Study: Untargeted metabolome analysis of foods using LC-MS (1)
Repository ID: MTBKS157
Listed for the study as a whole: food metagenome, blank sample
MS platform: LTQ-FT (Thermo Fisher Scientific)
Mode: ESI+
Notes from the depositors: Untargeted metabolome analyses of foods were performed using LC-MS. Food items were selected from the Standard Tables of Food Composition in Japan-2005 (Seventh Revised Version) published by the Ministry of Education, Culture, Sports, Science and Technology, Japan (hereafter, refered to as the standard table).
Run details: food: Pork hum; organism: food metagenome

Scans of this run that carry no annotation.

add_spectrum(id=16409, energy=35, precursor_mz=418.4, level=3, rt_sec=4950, mass=[264.4], ab=[100])

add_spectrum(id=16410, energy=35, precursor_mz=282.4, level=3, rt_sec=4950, mass=[264.6, 236.3, 238.4, 99.9, 186.6, 169.5], ab=[100, 98, 69, 53, 46, 29])

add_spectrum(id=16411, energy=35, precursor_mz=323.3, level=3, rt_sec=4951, mass=[305.3, 247.3, 245.1, 287.1, 267.1, 183.0, 142.7, 149.1, 295.3, 281.0, 207.1, 277.6, 323.4, 117.0, 252.8, 209.1, 229.2, 135.2, 163.1, 303.2, 168.9, 195.2], ab=[100, 56, 45, 21, 21, 13, 12, 12, 12, 12, 11, 10, 10, 9, 8, 8, 8, 8, 7, 7, 6, 6])

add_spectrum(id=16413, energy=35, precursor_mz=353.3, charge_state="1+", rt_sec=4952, mass=[261.2, 335.3, 243.3, 263.1, 245.2, 233.3, 299.5, 187.2, 177.1, 297.0, 147.1, 189.1, 174.9, 161.2, 153.1, 137.1, 321.3, 305.3], ab=[100, 58, 41, 11, 7, 5, 3, 3, 3, 3, 3, 3, 2, 2, 2, 2, 2, 2])

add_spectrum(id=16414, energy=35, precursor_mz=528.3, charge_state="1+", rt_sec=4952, mass=[512.4, 389.4, 388.5, 511.4, 387.4, 510.2, 469.5, 297.5, 169.1, 315.5, 358.6], ab=[100, 51, 17, 11, 10, 6, 5, 3, 2, 2, 2])

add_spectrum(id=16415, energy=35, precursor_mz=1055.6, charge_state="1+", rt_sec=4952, mass=[510.2, 994.6, 528.4, 937.4, 872.0, 387.4, 959.9, 741.8], ab=[100, 51, 49, 47, 38, 27, 19, 15])

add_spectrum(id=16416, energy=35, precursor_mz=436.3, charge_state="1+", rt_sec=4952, mass=[418.3, 282.4, 264.3], ab=[100, 32, 3])

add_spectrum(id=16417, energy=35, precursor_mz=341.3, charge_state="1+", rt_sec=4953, mass=[323.3, 247.3, 147.0, 161.0, 217.2, 245.1], ab=[100, 5, 3, 3, 2, 2])

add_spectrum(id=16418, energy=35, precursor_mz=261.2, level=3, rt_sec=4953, mass=[243.2, 147.1, 233.2, 162.9, 173.0, 161.1, 149.1, 135.0, 159.0, 177.2, 131.1, 214.9, 153.2, 93.0, 203.2, 95.2, 163.8, 76.9, 217.0], ab=[100, 12, 11, 11, 10, 10, 8, 8, 7, 6, 5, 5, 5, 3, 3, 3, 3, 2, 2])

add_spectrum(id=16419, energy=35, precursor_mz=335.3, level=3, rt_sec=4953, mass=[243.4, 317.5, 177.0, 219.1, 159.2, 279.4, 307.3, 261.3, 232.2, 318.4, 201.0, 271.1, 161.1, 157.0], ab=[100, 63, 29, 26, 22, 17, 17, 17, 16, 16, 15, 15, 14, 9])

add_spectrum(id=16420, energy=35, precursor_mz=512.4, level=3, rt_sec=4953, mass=[358.5, 468.5, 315.2, 266.4, 328.2, 469.6, 296.6, 146.2, 295.4, 344.2, 447.2, 171.2, 386.1, 314.3, 345.6, 332.1], ab=[100, 83, 72, 60, 54, 48, 43, 37, 35, 34, 32, 30, 25, 24, 20, 11])

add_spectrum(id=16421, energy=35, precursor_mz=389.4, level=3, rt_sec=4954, mass=[315.3, 200.9, 137.0, 143.2, 188.3, 371.8, 186.0, 140.4, 169.3, 164.2, 133.0, 155.1, 253.1, 313.6, 162.1, 297.5], ab=[100, 66, 46, 33, 27, 26, 22, 22, 21, 21, 18, 17, 14, 10, 8, 8])

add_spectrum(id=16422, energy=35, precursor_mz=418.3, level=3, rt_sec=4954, mass=[264.3], ab=[100])

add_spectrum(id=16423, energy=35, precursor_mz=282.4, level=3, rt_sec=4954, mass=[95.0, 186.0, 254.6, 265.2, 238.7, 120.9, 149.0, 264.4, 81.1], ab=[100, 58, 53, 26, 17, 12, 10, 5, 5])

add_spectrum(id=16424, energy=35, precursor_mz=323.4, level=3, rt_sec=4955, mass=[305.4, 247.2, 245.1, 287.3, 197.0, 295.2, 267.3, 135.2, 121.0, 179.1, 119.1, 217.2, 128.9, 281.2, 243.2, 249.4, 211.0, 172.9, 205.4, 213.1, 107.4, 145.1], ab=[100, 52, 48, 45, 32, 31, 21, 15, 12, 11, 10, 9, 9, 9, 7, 7, 7, 7, 6, 6, 6, 6])

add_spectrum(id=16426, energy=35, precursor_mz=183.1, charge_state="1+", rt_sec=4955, mass=[164.9, 146.8, 129.0, 111.0], ab=[100, 53, 12, 2])

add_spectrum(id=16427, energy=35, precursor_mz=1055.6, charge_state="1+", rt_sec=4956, mass=[647.3, 528.1, 711.6, 626.2, 323.3, 387.4, 641.7, 574.6, 957.1, 729.4, 902.9], ab=[100, 96, 94, 88, 72, 54, 53, 50, 48, 17, 14])

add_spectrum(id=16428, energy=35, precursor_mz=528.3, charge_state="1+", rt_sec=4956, mass=[512.3, 511.3, 388.4, 389.4, 387.4, 469.2, 314.5, 315.3, 295.9, 487.3, 297.3, 313.2, 215.3, 486.2], ab=[100, 92, 51, 46, 10, 8, 5, 4, 3, 3, 2, 2, 2, 2])

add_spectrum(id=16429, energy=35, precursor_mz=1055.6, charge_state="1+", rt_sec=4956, mass=[1001.3, 669.9, 528.3, 316.0, 676.0, 737.2], ab=[100, 60, 60, 51, 50, 27])

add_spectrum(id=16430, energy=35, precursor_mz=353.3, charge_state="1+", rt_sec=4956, mass=[261.2, 335.2, 243.2, 263.2, 163.1, 245.4, 190.9, 173.0, 265.3, 279.2, 311.4, 151.1, 231.3], ab=[100, 52, 35, 15, 4, 4, 4, 3, 2, 2, 2, 2, 2])

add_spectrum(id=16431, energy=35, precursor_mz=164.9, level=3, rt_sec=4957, mass=[147.0, 128.9], ab=[100, 35])

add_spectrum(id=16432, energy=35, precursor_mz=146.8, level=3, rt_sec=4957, mass=[68.9, 128.9, 110.9, 60.6, 82.8, 80.9, 100.7, 71.2, 51.1], ab=[100, 32, 28, 8, 6, 5, 4, 3, 3])

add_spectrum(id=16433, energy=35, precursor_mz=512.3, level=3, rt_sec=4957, mass=[469.4, 295.6, 297.3, 356.9, 315.4, 427.5, 404.2, 495.5, 353.4, 214.0, 430.5, 441.3, 211.0, 493.8, 314.3, 199.3, 453.3, 332.2, 212.5, 248.2, 155.0, 287.6], ab=[100, 24, 23, 23, 19, 16, 14, 14, 9, 8, 8, 7, 6, 6, 5, 5, 5, 4, 4, 4, 4, 4])

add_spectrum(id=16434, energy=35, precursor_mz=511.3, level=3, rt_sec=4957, mass=[493.7, 468.4, 358.7, 388.7, 482.8, 296.3, 357.4, 356.2, 137.3, 385.4, 201.0], ab=[100, 100, 70, 60, 53, 47, 47, 44, 36, 28, 17])

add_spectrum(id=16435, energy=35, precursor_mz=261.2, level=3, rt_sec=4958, mass=[243.3, 163.3, 144.9, 159.1, 161.1, 233.1, 187.1, 177.2, 201.1, 135.1, 149.1, 175.3, 118.9, 153.0, 133.0, 173.1, 98.8, 139.0, 83.0], ab=[100, 11, 9, 9, 8, 7, 7, 6, 6, 5, 5, 4, 4, 3, 3, 3, 3, 2, 2])

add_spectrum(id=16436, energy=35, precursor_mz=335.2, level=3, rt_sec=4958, mass=[317.4, 243.1, 261.2, 265.4, 299.2, 177.2, 233.3, 279.1, 173.2, 307.5, 293.0, 277.3, 273.3, 199.3, 145.0, 131.1, 223.3, 291.1, 133.3, 219.1, 169.3, 271.4], ab=[100, 54, 45, 19, 19, 17, 14, 13, 12, 9, 7, 7, 7, 6, 5, 5, 5, 4, 4, 3, 3, 3])

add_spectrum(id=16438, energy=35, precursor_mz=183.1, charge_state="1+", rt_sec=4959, mass=[165.0, 146.9, 129.0], ab=[100, 50, 11])

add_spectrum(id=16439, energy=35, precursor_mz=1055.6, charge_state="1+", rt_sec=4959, mass=[741.9, 528.2, 620.9], ab=[100, 80, 15])

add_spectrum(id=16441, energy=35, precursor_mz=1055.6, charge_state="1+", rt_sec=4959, mass=[861.3, 789.4, 1020.7, 1027.4, 778.8, 529.0, 673.6, 528.2], ab=[100, 71, 50, 45, 43, 33, 32, 18])

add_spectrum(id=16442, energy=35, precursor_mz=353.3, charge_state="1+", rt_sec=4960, mass=[261.2, 335.3, 243.2, 263.2, 317.4, 177.1, 279.2, 311.5, 163.4, 149.2, 187.2, 181.2, 179.0, 233.3, 281.0, 119.0, 189.2, 251.1, 209.3, 325.3, 205.3, 293.2], ab=[100, 95, 60, 8, 7, 6, 5, 5, 5, 4, 4, 4, 3, 3, 3, 3, 3, 3, 3, 2, 2, 2])

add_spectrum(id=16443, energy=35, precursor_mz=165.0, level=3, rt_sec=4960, mass=[146.9, 128.9], ab=[100, 17])

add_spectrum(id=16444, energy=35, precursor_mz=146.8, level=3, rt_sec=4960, mass=[68.9, 110.9, 128.7, 81.8, 83.0], ab=[100, 22, 15, 10, 5])

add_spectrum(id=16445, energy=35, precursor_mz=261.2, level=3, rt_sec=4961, mass=[243.2, 187.2, 149.0, 163.1, 175.2, 173.3, 145.1, 217.2, 81.1, 146.9, 139.1, 161.0, 93.1, 135.1, 140.9, 214.9, 90.8, 131.0, 233.1, 179.3, 112.9, 84.9], ab=[100, 18, 15, 12, 9, 7, 6, 5, 5, 5, 5, 5, 4, 4, 4, 3, 3, 3, 3, 3, 3, 2])

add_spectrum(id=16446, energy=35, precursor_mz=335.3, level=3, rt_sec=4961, mass=[243.2, 277.3, 261.3, 317.3, 291.2, 279.2, 173.1, 205.5, 245.2, 159.1, 177.1, 142.8, 151.0, 163.0, 147.2, 255.5, 145.2, 259.3, 233.3, 179.0, 174.8, 217.1], ab=[100, 65, 63, 55, 17, 15, 14, 13, 10, 10, 9, 9, 8, 8, 7, 6, 5, 4, 4, 4, 3, 3])

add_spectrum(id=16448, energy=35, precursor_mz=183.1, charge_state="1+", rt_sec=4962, mass=[164.9, 146.8, 128.9], ab=[100, 51, 10])

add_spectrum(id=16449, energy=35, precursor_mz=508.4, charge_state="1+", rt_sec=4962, mass=[240.1, 181.0, 443.5, 422.4, 489.5, 490.6, 281.2, 327.4, 429.4, 449.1, 446.5, 265.3, 183.8, 491.2, 365.7, 434.5], ab=[100, 80, 42, 38, 28, 19, 16, 15, 11, 10, 9, 9, 7, 7, 5, 5])

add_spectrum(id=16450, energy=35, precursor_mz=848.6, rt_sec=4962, mass=[830.3, 658.6, 718.8, 811.9, 812.7, 836.0, 505.2, 776.1, 652.9, 794.7, 588.7, 744.1, 710.6, 793.4, 351.4, 734.3, 689.7], ab=[100, 31, 29, 23, 22, 16, 15, 14, 14, 14, 13, 8, 7, 7, 6, 5, 4])

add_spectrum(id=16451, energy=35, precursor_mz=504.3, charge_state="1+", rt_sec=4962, mass=[363.4, 486.2, 369.2], ab=[100, 11, 2])

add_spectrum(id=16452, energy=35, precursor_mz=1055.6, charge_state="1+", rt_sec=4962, mass=[528.4], ab=[100])

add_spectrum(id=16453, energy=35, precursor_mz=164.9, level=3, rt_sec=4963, mass=[146.9, 128.9, 111.1], ab=[100, 27, 2])

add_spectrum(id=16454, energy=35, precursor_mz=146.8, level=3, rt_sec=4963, mass=[69.0, 128.9, 101.1, 111.0, 102.8], ab=[100, 33, 12, 9, 4])

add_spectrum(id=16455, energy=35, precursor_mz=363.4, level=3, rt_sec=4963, mass=[201.1, 267.4, 229.2, 289.6, 345.2, 121.0, 159.0, 130.9, 125.1, 213.5, 107.0, 145.0, 105.1, 161.1, 119.0, 177.2, 185.3, 271.4, 147.3, 163.2, 187.3, 309.5], ab=[100, 43, 42, 41, 41, 36, 35, 34, 32, 31, 28, 26, 26, 26, 25, 25, 24, 17, 16, 15, 14, 14])

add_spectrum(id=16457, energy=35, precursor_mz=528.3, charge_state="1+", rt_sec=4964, mass=[510.2, 387.4, 313.3, 467.3, 295.3], ab=[100, 55, 7, 6, 3])

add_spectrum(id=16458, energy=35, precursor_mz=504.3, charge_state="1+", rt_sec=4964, mass=[363.3, 486.1], ab=[100, 6])

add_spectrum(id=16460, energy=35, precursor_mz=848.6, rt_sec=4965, mass=[830.5, 262.1, 672.5, 794.7, 478.0, 707.4], ab=[100, 16, 14, 14, 8, 7])

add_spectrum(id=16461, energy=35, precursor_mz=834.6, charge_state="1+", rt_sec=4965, mass=[816.6, 676.6, 798.5, 457.5, 775.6, 716.6, 730.7, 693.0, 804.6, 567.8], ab=[100, 67, 66, 57, 53, 51, 34, 26, 18, 16])

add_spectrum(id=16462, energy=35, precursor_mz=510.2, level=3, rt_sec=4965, mass=[467.3, 313.3, 295.3, 371.3, 356.1, 493.4, 213.1, 205.0, 185.2, 155.0, 229.2, 217.3, 397.4, 362.5, 303.0, 238.3, 163.3, 339.3, 203.2, 143.7, 201.4, 215.3], ab=[100, 47, 40, 21, 14, 13, 11, 10, 9, 9, 8, 7, 7, 7, 7, 7, 6, 6, 5, 5, 5, 5])

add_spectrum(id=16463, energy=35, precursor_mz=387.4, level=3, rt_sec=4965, mass=[329.2, 131.0, 313.3, 191.3, 213.2, 136.9, 295.5, 209.2, 123.0, 133.0, 161.2, 175.2, 195.1, 154.8, 201.3, 171.1, 259.1, 157.0, 255.5, 187.2, 173.2, 199.2], ab=[100, 75, 75, 67, 65, 63, 51, 49, 46, 40, 39, 39, 36, 33, 32, 30, 29, 28, 28, 27, 26, 26])

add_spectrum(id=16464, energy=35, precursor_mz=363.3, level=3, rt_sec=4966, mass=[132.9, 203.3, 131.0, 145.0, 135.1, 159.0, 173.2, 215.1, 148.9, 243.1, 270.9, 289.2, 227.2, 171.1, 193.1, 219.3, 166.4, 345.5, 165.2, 317.4, 120.8, 191.2], ab=[100, 92, 83, 67, 61, 54, 48, 47, 37, 37, 35, 29, 25, 23, 23, 22, 21, 18, 18, 17, 17, 16])

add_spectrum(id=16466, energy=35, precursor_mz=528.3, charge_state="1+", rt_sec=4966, mass=[510.2, 387.4, 467.3, 313.3], ab=[100, 52, 5, 4])

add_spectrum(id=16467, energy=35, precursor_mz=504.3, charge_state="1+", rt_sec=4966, mass=[363.4, 486.3], ab=[100, 6])

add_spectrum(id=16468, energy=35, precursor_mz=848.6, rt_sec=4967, mass=[830.7, 672.2, 829.5, 686.7, 329.2, 811.9, 730.7, 491.2, 791.5, 745.7, 831.4, 712.4, 599.7], ab=[100, 15, 13, 8, 7, 6, 6, 5, 4, 4, 3, 2, 2])

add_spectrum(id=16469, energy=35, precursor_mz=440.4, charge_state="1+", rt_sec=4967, mass=[279.4, 283.1, 381.4, 380.7, 422.2, 261.3, 255.3, 297.2, 163.1, 353.1, 410.5, 371.4, 325.2, 373.3, 362.5, 181.3, 308.6, 369.3, 171.0, 404.1, 395.4, 363.4], ab=[100, 79, 59, 52, 45, 42, 41, 40, 37, 31, 30, 29, 29, 23, 22, 22, 20, 20, 14, 14, 14, 13])

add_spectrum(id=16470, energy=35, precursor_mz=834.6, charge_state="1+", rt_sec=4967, mass=[816.6, 676.4, 716.4, 798.4, 815.7, 693.7, 228.5, 780.6, 797.5, 732.6, 545.6, 774.6, 574.9, 775.3, 677.0, 779.5], ab=[100, 81, 59, 37, 29, 18, 12, 11, 10, 8, 8, 6, 6, 6, 4, 4])

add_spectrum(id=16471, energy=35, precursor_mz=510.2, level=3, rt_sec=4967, mass=[467.4, 313.3, 356.3, 371.3, 295.4, 229.4, 239.3, 399.3, 439.3, 219.4, 189.1, 203.3, 217.4, 178.2, 201.2, 385.1, 242.4, 225.1, 327.1, 299.3, 428.6, 218.1], ab=[100, 51, 46, 18, 12, 8, 7, 6, 6, 6, 6, 5, 5, 5, 4, 4, 4, 4, 4, 3, 2, 2])

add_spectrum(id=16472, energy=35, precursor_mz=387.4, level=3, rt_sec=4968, mass=[131.1, 175.1, 159.1, 295.3, 185.1, 313.3, 155.2, 128.9, 351.4, 161.2, 369.3, 249.2, 187.1, 271.3, 225.2, 239.1, 200.9, 183.1, 135.2, 213.9, 195.2, 309.9], ab=[100, 86, 78, 76, 73, 65, 61, 58, 55, 52, 52, 45, 44, 44, 38, 37, 37, 35, 34, 32, 30, 28])

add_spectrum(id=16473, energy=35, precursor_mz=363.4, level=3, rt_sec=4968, mass=[289.4, 201.1, 127.8, 177.2, 275.5, 345.6, 135.0, 173.1, 185.0, 131.0, 145.1, 165.3, 121.0, 109.0, 179.0, 122.9, 147.2, 159.2, 233.2, 107.0, 187.4, 175.0], ab=[100, 44, 44, 36, 33, 30, 30, 28, 28, 25, 24, 22, 21, 21, 21, 20, 19, 18, 18, 17, 17, 16])

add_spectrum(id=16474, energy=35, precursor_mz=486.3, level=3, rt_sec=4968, mass=[443.2, 289.3, 458.3, 206.9, 468.3, 271.4, 154.8, 350.9, 445.1], ab=[100, 72, 14, 11, 11, 10, 9, 8, 6])

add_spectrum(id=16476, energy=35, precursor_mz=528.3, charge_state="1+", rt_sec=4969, mass=[510.2, 387.4, 467.3, 295.2, 313.3, 485.4], ab=[100, 61, 6, 4, 3, 2])

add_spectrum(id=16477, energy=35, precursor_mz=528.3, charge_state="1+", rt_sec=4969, mass=[510.2, 511.3, 387.3, 388.4, 467.3, 468.4, 314.4, 295.3, 430.5, 485.5, 215.1], ab=[100, 72, 57, 34, 7, 5, 4, 3, 3, 2, 2])

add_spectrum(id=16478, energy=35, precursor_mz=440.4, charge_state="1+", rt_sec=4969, mass=[297.2, 279.4, 381.3, 380.4, 283.2, 227.1, 298.0, 422.2, 261.2, 311.3, 143.2, 209.0, 152.9, 325.4, 269.2, 144.1, 255.2, 130.9, 241.1, 336.2, 157.0, 396.0], ab=[100, 79, 65, 55, 41, 36, 29, 29, 28, 28, 26, 24, 24, 23, 18, 16, 14, 14, 14, 12, 11, 10])

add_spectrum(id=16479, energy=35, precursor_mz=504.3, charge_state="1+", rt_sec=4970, mass=[364.4, 487.4, 363.2, 460.1, 369.2, 306.2], ab=[100, 13, 12, 3, 3, 2])

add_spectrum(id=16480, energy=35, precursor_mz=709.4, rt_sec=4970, mass=[453.2, 691.5, 471.3, 467.5, 293.2, 211.1, 335.0, 397.3, 681.7, 611.0, 313.5, 351.4, 662.6, 449.5, 337.1, 299.2, 497.4, 409.2, 309.1, 275.3, 354.1, 229.2], ab=[100, 59, 35, 28, 26, 26, 22, 21, 16, 14, 13, 10, 10, 10, 9, 8, 6, 6, 6, 5, 5, 5])
